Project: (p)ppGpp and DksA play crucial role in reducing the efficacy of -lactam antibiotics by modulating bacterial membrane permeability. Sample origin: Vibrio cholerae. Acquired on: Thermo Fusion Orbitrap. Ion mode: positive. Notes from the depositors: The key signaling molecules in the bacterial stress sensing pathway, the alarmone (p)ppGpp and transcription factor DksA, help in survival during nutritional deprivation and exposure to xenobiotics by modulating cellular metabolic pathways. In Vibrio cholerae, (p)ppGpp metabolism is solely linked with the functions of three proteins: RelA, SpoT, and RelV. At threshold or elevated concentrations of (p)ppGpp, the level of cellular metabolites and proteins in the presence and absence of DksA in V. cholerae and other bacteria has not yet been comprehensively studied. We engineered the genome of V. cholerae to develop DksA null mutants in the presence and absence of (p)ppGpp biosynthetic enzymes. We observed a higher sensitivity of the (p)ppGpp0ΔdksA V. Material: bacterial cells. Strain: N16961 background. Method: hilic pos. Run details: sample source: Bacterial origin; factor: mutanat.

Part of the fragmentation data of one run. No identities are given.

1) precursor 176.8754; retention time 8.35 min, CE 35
52.9943 (15), 84.9522 (12), 91.1199 (14), 96.8824 (13), 176.8760 (100)

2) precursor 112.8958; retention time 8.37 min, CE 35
65.0560 (61), 72.9310 (65), 107.8715 (72), 112.8960 (100)

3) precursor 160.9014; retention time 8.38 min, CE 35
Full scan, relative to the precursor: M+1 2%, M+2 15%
55.3714 (46), 56.7340 (54), 65.2406 (49), 78.8872 (47), 126.2161 (45), 131.5185 (48), 156.2318 (53), 157.4869 (51), 158.1749 (60), 160.9020 (100)

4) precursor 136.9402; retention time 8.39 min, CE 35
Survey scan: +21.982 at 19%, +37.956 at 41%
71.0313 (45), 81.0702 (100), 119.0355 (65), 130.0389 (44)

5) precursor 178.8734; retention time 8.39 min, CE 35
59.0805 (81), 59.8953 (90), 77.0318 (75), 82.9518 (75), 117.1484 (87), 120.8613 (100), 125.1391 (88)

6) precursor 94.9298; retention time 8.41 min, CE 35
54.9105 (70), 87.0521 (72), 88.9722 (76), 94.9299 (100)

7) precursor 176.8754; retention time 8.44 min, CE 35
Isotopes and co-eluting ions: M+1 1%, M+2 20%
76.0533 (14), 110.0029 (13), 111.0798 (18), 139.1031 (14), 157.8804 (14), 176.8761 (100)

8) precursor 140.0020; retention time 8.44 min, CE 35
51.0489 (44), 69.0338 (100), 73.9495 (48)

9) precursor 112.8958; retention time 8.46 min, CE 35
65.9668 (86), 79.8988 (82), 105.1262 (89), 112.8963 (100)

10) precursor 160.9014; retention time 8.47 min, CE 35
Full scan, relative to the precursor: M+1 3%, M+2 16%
51.4495 (31), 55.1990 (38), 59.6031 (34), 63.7421 (32), 65.2672 (32), 70.2531 (34), 72.3581 (30), 79.0639 (32), 99.9010 (33), 101.7623 (37), 157.6913 (36), 160.9019 (100)

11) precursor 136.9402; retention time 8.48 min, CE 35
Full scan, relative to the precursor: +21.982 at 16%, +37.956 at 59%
56.8900 (59), 78.0310 (57), 81.0701 (94), 85.1198 (67), 95.0859 (100), 105.9829 (67)

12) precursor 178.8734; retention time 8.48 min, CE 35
88.0217 (93), 102.0222 (53), 102.8722 (67), 149.9668 (75), 149.9738 (67), 149.9961 (62), 178.8739 (100)

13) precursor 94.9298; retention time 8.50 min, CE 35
57.3944 (99), 73.5322 (100)

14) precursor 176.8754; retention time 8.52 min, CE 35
71.9771 (17), 111.0794 (18), 146.1556 (15), 176.8760 (100)

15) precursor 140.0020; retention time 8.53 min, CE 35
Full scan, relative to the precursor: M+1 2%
52.9075 (34), 69.0339 (100), 76.8956 (40), 94.0869 (40)

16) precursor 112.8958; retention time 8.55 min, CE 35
50.2839 (59), 51.5451 (61), 62.1594 (65), 64.7460 (68), 72.6888 (72), 95.0245 (64), 96.5612 (65), 101.3968 (71), 108.6549 (64), 112.8962 (100)

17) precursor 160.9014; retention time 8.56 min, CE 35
57.9468 (30), 66.9412 (31), 72.0811 (32), 115.1124 (34), 138.0880 (34), 151.8179 (33), 160.9020 (100)

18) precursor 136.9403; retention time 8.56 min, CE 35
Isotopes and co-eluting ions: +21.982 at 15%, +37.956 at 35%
75.0828 (43), 81.0703 (100), 89.1152 (48), 94.0128 (54), 107.0747 (58), 119.0352 (69)

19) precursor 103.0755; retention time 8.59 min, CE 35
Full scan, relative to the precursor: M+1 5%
65.8385 (100)

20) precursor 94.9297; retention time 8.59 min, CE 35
59.7669 (100), 62.2898 (70), 63.0495 (99), 63.6155 (89), 64.5708 (83), 80.4369 (76)

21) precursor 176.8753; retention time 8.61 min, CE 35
71.0687 (14), 93.0929 (11), 98.0706 (11), 138.0674 (12), 155.9255 (11), 176.8758 (100)

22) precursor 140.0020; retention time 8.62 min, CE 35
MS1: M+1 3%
62.6550 (42), 69.0339 (100), 83.1695 (45), 84.1853 (52), 96.1520 (48), 99.2488 (42), 102.8022 (49), 113.4873 (49), 116.8909 (44), 124.3257 (43), 132.5526 (42), 134.2620 (44)

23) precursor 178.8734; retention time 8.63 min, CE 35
58.0744 (47), 67.0207 (52), 68.9753 (50), 75.9529 (54), 86.0547 (49), 88.0220 (100), 107.9328 (50), 173.9748 (49), 178.8744 (60)

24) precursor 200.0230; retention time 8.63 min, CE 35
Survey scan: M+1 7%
72.0447 (28), 74.0967 (75), 80.9675 (29), 98.9757 (100), 132.8498 (33), 162.1967 (30)

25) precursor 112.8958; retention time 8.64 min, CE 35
70.0654 (76), 85.9574 (52), 112.8962 (100)

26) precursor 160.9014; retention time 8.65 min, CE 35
73.7081 (28), 78.1489 (33), 104.5808 (32), 113.2846 (32), 125.1756 (42), 146.9814 (31), 149.7914 (27), 152.0407 (36), 160.9018 (100)

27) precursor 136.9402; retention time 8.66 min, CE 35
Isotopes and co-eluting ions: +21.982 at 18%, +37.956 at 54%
57.9302 (43), 81.0701 (100), 95.0859 (56)

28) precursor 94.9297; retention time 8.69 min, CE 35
57.0063 (80), 74.0488 (71), 94.9299 (100)

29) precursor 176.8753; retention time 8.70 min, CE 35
55.5666 (14), 57.4977 (12), 58.3514 (13), 62.3761 (17), 68.2873 (12), 70.7413 (16), 70.8197 (14), 75.7434 (14), 84.7697 (14), 131.8614 (14), 142.9940 (14), 176.8760 (100)

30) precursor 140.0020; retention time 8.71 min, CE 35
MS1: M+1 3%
54.1179 (61), 54.8642 (49), 58.4584 (55), 69.0338 (100), 71.7136 (49), 73.5386 (49), 78.0331 (47), 90.2677 (49)

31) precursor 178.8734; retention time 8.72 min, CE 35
50.9048 (68), 56.9250 (74), 64.0272 (66), 81.9048 (68), 88.0217 (82), 149.9794 (93), 149.9942 (81), 150.0014 (91), 178.8740 (100)

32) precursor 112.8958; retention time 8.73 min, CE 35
64.9764 (42), 64.9893 (40), 70.0655 (45), 75.0308 (44), 106.9230 (47), 112.8963 (100)

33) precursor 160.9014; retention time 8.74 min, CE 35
50.6866 (34), 52.9583 (40), 55.6954 (29), 71.6587 (31), 75.4146 (41), 97.1822 (32), 99.1727 (35), 104.5452 (31), 114.2936 (34), 120.1826 (31), 143.7622 (44), 144.5473 (33), 160.9021 (100)

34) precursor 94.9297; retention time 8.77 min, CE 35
52.3445 (81), 65.3494 (93), 74.9731 (90), 79.6448 (83), 94.9301 (100)

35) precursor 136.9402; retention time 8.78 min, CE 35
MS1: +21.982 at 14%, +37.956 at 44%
74.9280 (49), 76.0462 (42), 79.0565 (47), 81.0702 (100), 88.0404 (39), 95.0858 (73), 118.9435 (41), 119.0356 (54)

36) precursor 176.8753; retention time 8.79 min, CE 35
59.0495 (13), 62.8971 (12), 173.5202 (15), 173.5302 (50), 173.5513 (41), 173.5632 (16), 176.8759 (100)

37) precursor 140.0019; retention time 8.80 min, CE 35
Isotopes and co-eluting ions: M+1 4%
69.0337 (100), 95.9903 (51), 96.9852 (52), 107.0155 (54), 116.9024 (53)

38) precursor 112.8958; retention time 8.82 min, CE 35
100.0637 (62), 105.8878 (56), 112.8963 (100)

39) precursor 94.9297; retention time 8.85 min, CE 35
52.3605 (66), 63.5787 (70), 67.6828 (67), 69.2457 (77), 69.7886 (67), 70.1901 (78), 80.6637 (77), 94.9302 (100)

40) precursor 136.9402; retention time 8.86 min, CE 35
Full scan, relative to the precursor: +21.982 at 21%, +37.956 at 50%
57.9598 (42), 76.8835 (45), 81.0702 (100)
